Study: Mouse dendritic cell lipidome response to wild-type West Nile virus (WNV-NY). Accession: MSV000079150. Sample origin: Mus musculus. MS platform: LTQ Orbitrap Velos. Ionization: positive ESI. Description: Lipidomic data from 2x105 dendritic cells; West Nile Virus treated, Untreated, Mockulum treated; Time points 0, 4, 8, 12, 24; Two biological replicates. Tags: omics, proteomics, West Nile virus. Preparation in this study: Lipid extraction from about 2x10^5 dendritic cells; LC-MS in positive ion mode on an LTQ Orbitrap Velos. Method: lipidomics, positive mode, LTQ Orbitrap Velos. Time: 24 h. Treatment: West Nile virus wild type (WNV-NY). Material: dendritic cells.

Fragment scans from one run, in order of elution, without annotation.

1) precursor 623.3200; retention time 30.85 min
- > 33 %: 623.3222
- 8–33 %: 434.1607
- ≤ 8 %: 147.1183, 189.1653, 295.1127, 296.1141, 353.1888, 354.1945, 355.1967, 378.0968, 433.1576, 435.1629, 566.2545, 567.2585

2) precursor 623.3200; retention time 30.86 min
- > 33 %: 417.1005, 433.1630, 434.1644, 511.1847, 566.2850, 567.2714
- 8–33 %: 353.1598, 354.1643, 355.1624, 435.1555, 510.1727
- ≤ 8 %: 336.1546, 337.1110, 565.2770

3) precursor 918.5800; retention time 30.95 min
- > 33 %: 637.2753, 639.3165
- 8–33 %: 283.2502, 599.9852, 638.2946
- ≤ 8 %: 311.2106, 581.3223, 582.2924, 600.9689, 862.5150, 900.5012, 901.6289

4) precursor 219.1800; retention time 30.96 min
- > 33 %: 135.1362, 141.0806, 149.0737
- 8–33 %: 111.1167, 145.1908, 149.9784, 159.1010, 161.1644, 201.1465, 203.1340
- ≤ 8 %: 81.0759, 93.1121, 121.9174, 153.1210

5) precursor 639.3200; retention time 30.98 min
- > 33 %: 583.2536
- 8–33 %: 526.1885, 527.1904, 582.2511, 639.3169
- ≤ 8 %: 337.0268, 338.0303, 393.0898, 394.0930, 395.0949, 525.1834, 581.2432

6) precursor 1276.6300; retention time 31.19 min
- > 33 %: 583.3172, 637.3912, 638.3573, 639.3870, 640.3552
- 8–33 %: 526.3887, 527.2065, 581.2466, 582.2537
- ≤ 8 %: 394.1117, 469.2372, 471.2878, 525.1595, 584.3832

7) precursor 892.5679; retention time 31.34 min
- > 33 %: 581.2475, 637.3102
- 8–33 %: 256.2661, 525.1842
- ≤ 8 %: 393.0889, 469.1090, 526.1669

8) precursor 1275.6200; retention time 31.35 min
- > 33 %: 582.3003, 637.3422, 638.3550, 639.3408
- 8–33 %: 525.2997, 526.2930, 581.2687, 583.2769
- ≤ 8 %: 527.3278

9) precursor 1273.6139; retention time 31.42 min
- > 33 %: 581.3446, 637.3412
- 8–33 %: 525.2178
- ≤ 8 %: 469.2677, 638.0674

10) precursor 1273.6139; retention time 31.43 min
- > 33 %: 581.2754, 637.3013
- 8–33 %: 525.1683
- ≤ 8 %: 469.1667, 638.1476

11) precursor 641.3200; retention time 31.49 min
- > 33 %: 584.2559, 585.2584
- 8–33 %: 395.0941, 396.0968, 528.1924, 529.1948, 641.3203
- ≤ 8 %: 339.0318, 340.0341, 394.0932, 397.0991, 472.1305, 527.1916, 583.2523

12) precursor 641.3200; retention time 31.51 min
- > 33 %: 584.3203, 585.2988
- 8–33 %: 583.3766
- ≤ 8 %: 528.3071, 582.2433

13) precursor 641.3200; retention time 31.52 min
- > 33 %: 584.3006, 585.2802
- 8–33 %: 583.3187
- ≤ 8 %: 528.1737

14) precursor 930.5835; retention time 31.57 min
- > 33 %: 311.2968
- 8–33 %: 133.0873, 525.1689
- ≤ 8 %: 94.8593, 246.1890, 253.0694, 373.3935, 519.7933, 521.1227, 581.2219, 633.8016, 649.3208, 657.4000, 691.5969

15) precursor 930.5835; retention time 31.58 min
- > 33 %: 311.2627
- 8–33 %: 294.2616, 637.3949, 649.3339
- ≤ 8 %: 309.1210, 312.1520, 362.8013, 443.1429, 561.1294, 603.2437, 669.0482, 828.6405, 872.4949, 916.6301

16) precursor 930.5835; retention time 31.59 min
- > 33 %: 311.2507
- 8–33 %: 294.2656, 312.1832, 637.3374, 649.4243, 921.8521
- ≤ 8 %: 355.2925, 443.4840, 663.6476, 717.6942, 742.8092, 898.6869, 900.6815, 913.7227

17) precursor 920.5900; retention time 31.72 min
- > 33 %: 637.2952, 638.3463, 639.3235
- ≤ 8 %: 283.3309, 284.2462, 582.2869, 583.2636, 640.4348, 902.7024, 903.7097

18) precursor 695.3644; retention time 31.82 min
- > 33 %: 201.1300, 311.1117, 466.1075, 530.3470, 552.9125, 637.5690, 639.4879, 679.5254, 684.1914
- 8–33 %: 263.1881, 469.3435, 567.9446, 635.3047, 667.4521

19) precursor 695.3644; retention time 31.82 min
- > 33 %: 384.9590, 605.3280, 658.2934, 659.6047, 677.4969
- 8–33 %: 377.1022, 413.2179, 414.1862, 521.5591, 570.3469, 581.1764, 637.4327, 639.3331, 653.3486

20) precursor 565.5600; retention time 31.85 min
- > 33 %: 282.2662, 283.2805, 284.2478
- ≤ 8 %: 248.2827, 249.2786, 509.3182

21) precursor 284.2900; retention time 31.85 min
- > 33 %: 249.2604, 267.2575
- 8–33 %: 266.2748
- ≤ 8 %: 112.1502, 157.1855, 185.2069, 247.2301, 248.2909, 268.0887

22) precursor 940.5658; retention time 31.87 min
- > 33 %: 659.5032
- 8–33 %: 566.3832, 582.4512, 660.3914, 931.5007
- ≤ 8 %: 606.3864, 817.8164

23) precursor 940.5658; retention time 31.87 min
- > 33 %: 659.3511
- 8–33 %: 311.3044, 532.2451, 627.3939, 637.4911, 660.5350, 732.6709, 754.4725, 800.0870, 845.8873, 922.8260
- ≤ 8 %: 643.3679, 828.6877, 879.4854

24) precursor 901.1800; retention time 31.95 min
- > 33 %: 283.1661, 295.7903, 503.1804, 828.2758, 850.2977
- 8–33 %: 527.0927, 620.0869, 636.8643, 638.1874, 682.5961, 883.3895, 884.6895

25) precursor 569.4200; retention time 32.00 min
- > 33 %: 288.3358, 428.9213
- 8–33 %: 441.9904, 513.2799, 551.5542
- ≤ 8 %: 284.2096, 289.2816, 497.6089, 503.2242, 515.4354, 521.1611, 539.2712, 541.6226, 552.6746

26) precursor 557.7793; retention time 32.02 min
- > 33 %: 539.5043, 540.5660, 541.5308
- 8–33 %: 199.1740, 227.0860, 238.9863, 245.0391, 365.1198, 402.4855, 417.3490, 477.1249, 500.9731, 522.5125, 523.6956

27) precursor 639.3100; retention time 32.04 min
- > 33 %: 583.2532, 639.3163
- 8–33 %: 527.1909, 582.2503
- ≤ 8 %: 387.1984, 394.0942, 395.0928, 433.1570, 526.1873

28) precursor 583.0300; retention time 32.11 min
- > 33 %: 301.2548, 301.7565
- 8–33 %: 526.1876
- ≤ 8 %: 393.0893, 394.0924, 441.8910, 442.3933, 525.1842, 527.1909

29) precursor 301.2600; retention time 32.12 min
- > 33 %: 161.1197, 170.1252
- 8–33 %: 179.1304

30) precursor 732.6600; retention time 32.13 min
- > 33 %: 184.0748
- 8–33 %: 223.1331, 391.2207, 451.2411
- ≤ 8 %: 111.0497, 159.1177, 277.0754, 283.2861, 362.0206, 450.9825, 462.0554, 473.7047, 513.2231

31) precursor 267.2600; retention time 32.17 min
- > 33 %: 249.2827
- 8–33 %: 96.1211, 112.1515, 125.1183, 150.1801, 152.1087, 164.1474, 247.3083, 267.2638
- ≤ 8 %: 108.1119, 126.1646, 149.1909, 155.1931, 163.1767

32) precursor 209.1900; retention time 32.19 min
- > 33 %: 191.1328
- 8–33 %: 111.0205, 135.0766
- ≤ 8 %: 81.1109, 95.1288, 97.0739, 121.1022, 123.1244, 125.1345, 137.1100, 139.1329, 149.1030, 153.0760, 191.9176

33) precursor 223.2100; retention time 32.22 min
- > 33 %: 205.1922
- 8–33 %: 135.1103
- ≤ 8 %: 123.1451, 125.1121, 139.1546, 163.1920, 206.2359

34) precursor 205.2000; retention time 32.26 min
- > 33 %: 121.1111, 135.1263, 149.0754, 163.1611
- 8–33 %: 107.1163, 109.1431, 177.2307
- ≤ 8 %: 85.1159, 137.1389

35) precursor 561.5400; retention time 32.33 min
- > 33 %: 543.3198, 544.6010
- 8–33 %: 263.3221, 421.0080, 446.4989, 449.5009, 505.2642, 506.4612, 516.9930, 519.5842, 523.2603, 525.4500, 526.5605, 546.2841

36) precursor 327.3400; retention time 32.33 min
- > 33 %: 98.9850, 282.2817, 310.3150, 327.3384
- 8–33 %: 99.9152, 124.0631, 176.8096

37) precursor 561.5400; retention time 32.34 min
- > 33 %: 281.8526, 505.4097, 526.6257, 544.6710
- 8–33 %: 192.0809, 279.9175, 311.3508, 389.2316, 403.8587, 461.5041, 467.3581, 510.8703, 517.1321, 525.4840

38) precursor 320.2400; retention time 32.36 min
- > 33 %: 263.1839, 264.0905, 302.1888
- 8–33 %: 83.0918, 121.1038, 170.1911, 222.1430, 232.2914, 285.2863, 311.8259
- ≤ 8 %: 98.1106, 234.1147, 235.8175, 317.3116

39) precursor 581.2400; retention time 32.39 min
- > 33 %: 525.1846, 581.2480
- 8–33 %: 337.0266, 393.0900
- ≤ 8 %: 147.1182, 239.0488, 295.1122, 301.2552, 469.1221, 526.1880

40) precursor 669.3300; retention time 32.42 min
- > 33 %: 369.1855, 613.2735, 669.3364
- 8–33 %: 313.1222, 557.2104
- ≤ 8 %: 181.0274, 245.0957, 283.1117, 339.1745

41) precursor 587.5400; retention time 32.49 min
- > 33 %: 531.3861, 565.3346, 569.3784, 570.4918, 578.7361
- 8–33 %: 243.1093, 369.2251, 409.8823, 413.2807, 496.3413, 530.3134, 552.5426, 566.9454, 571.2562

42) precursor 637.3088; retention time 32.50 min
- > 33 %: 581.2477
- 8–33 %: 393.0894, 525.1842, 637.3105
- ≤ 8 %: 337.0260, 469.1207

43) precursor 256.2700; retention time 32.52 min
- > 33 %: 144.1386, 152.9424, 172.1943, 186.2089, 212.0925, 224.0643, 238.2072, 239.1235
- 8–33 %: 86.0567, 97.1138, 131.1148, 139.0759, 149.1743, 228.0915

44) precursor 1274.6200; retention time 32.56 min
- > 33 %: 581.3496, 637.3096, 638.3121
- 8–33 %: 525.2578, 582.3641
- ≤ 8 %: 337.1160, 414.0874, 469.1965, 526.2149, 956.5336, 1074.1084, 1218.6671

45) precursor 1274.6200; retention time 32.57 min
- > 33 %: 581.4045, 582.3408, 637.4386, 638.3524
- 8–33 %: 525.1945
- ≤ 8 %: 338.1410, 469.3564, 526.0197, 617.3085, 639.7016, 1186.6521, 1218.9536, 1257.0706

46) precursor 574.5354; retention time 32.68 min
- > 33 %: 293.2662, 302.2715, 433.9027
- 8–33 %: 293.7674, 434.4043
- ≤ 8 %: 302.7729, 311.2768, 442.9082

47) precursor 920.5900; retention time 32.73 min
- > 33 %: 638.3441, 639.3347
- 8–33 %: 637.4009
- ≤ 8 %: 282.1949, 582.4371, 583.2568

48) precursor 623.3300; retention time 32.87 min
- > 33 %: 567.2726, 623.3335
- 8–33 %: 417.1051, 433.1532, 434.1765, 435.2107, 510.2017, 511.2383, 566.3299
- ≤ 8 %: 335.2350, 336.2351, 337.2312, 378.2337, 454.2264

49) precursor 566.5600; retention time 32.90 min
- > 33 %: 283.2300, 284.2818, 285.2827
- 8–33 %: 282.2095, 510.2876
- ≤ 8 %: 249.2938, 286.0087, 327.3157, 336.2811, 425.3490, 549.4576

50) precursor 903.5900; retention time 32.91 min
- > 33 %: 604.6193, 621.3268, 622.4810, 859.4591, 865.8207
- 8–33 %: 312.2875, 496.4367, 583.4408, 590.0367, 592.5802, 603.8340, 606.7560, 885.7465, 886.6567

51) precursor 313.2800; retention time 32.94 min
- > 33 %: 239.1736, 257.2186
- 8–33 %: 81.0969, 83.0614, 85.1091, 95.0948, 97.0807, 109.0512, 123.0761, 125.0886, 137.0627, 151.0918, 221.2682
- ≤ 8 %: 111.0840

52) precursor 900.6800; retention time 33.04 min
- > 33 %: 534.4637, 601.7726, 860.5950, 882.6218, 883.5258
- 8–33 %: 312.6920, 569.2753, 577.3929, 581.8511, 619.5209, 819.5409, 864.5966, 871.8156, 886.8668

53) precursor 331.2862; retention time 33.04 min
- > 33 %: 175.0167
- 8–33 %: 98.9850, 108.0452, 247.2348, 329.1573
- ≤ 8 %: 132.1067, 168.1409, 180.0149, 188.1706, 189.2177, 251.2442, 275.9717, 281.0660, 309.1350

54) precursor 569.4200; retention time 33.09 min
- > 33 %: 288.2687
- 8–33 %: 513.4408, 551.3158, 552.4470
- ≤ 8 %: 288.8914, 339.3004, 381.2072, 407.2456, 428.4639, 497.4391, 523.3640, 524.5915, 534.3412, 563.4792

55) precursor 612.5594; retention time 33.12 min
- > 33 %: 471.2935, 556.3730, 557.2997
- 8–33 %: 355.1882, 356.1594, 357.1052, 369.2737, 394.2703, 500.4050, 555.3673, 594.5043
- ≤ 8 %: 472.1559, 552.4314, 595.5171

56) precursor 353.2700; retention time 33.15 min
- > 33 %: 137.0894, 151.1062, 193.2191, 281.2740, 317.3448, 335.3333
- 8–33 %: 109.1437, 111.1382, 123.1593, 165.1813, 191.2316, 247.2946, 334.3822, 336.4044

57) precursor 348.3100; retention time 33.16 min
- > 33 %: 213.1925, 230.8811, 330.1140, 330.1386

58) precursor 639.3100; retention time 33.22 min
- > 33 %: 583.2534, 639.3165
- 8–33 %: 527.1900, 582.2504
- ≤ 8 %: 331.1330, 387.1953, 394.0936, 395.0940, 433.1567, 526.1874

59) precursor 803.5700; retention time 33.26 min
- > 33 %: 219.1759, 220.1791
- 8–33 %: 336.3247, 338.3421, 527.6815, 797.2770

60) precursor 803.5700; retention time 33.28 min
- > 33 %: 219.1403, 220.1308, 786.5852
- 8–33 %: 221.2176, 785.5713
- ≤ 8 %: 203.1870, 204.2219, 481.2121, 522.3294, 663.1674, 729.7045, 730.5045, 745.7511, 784.7985
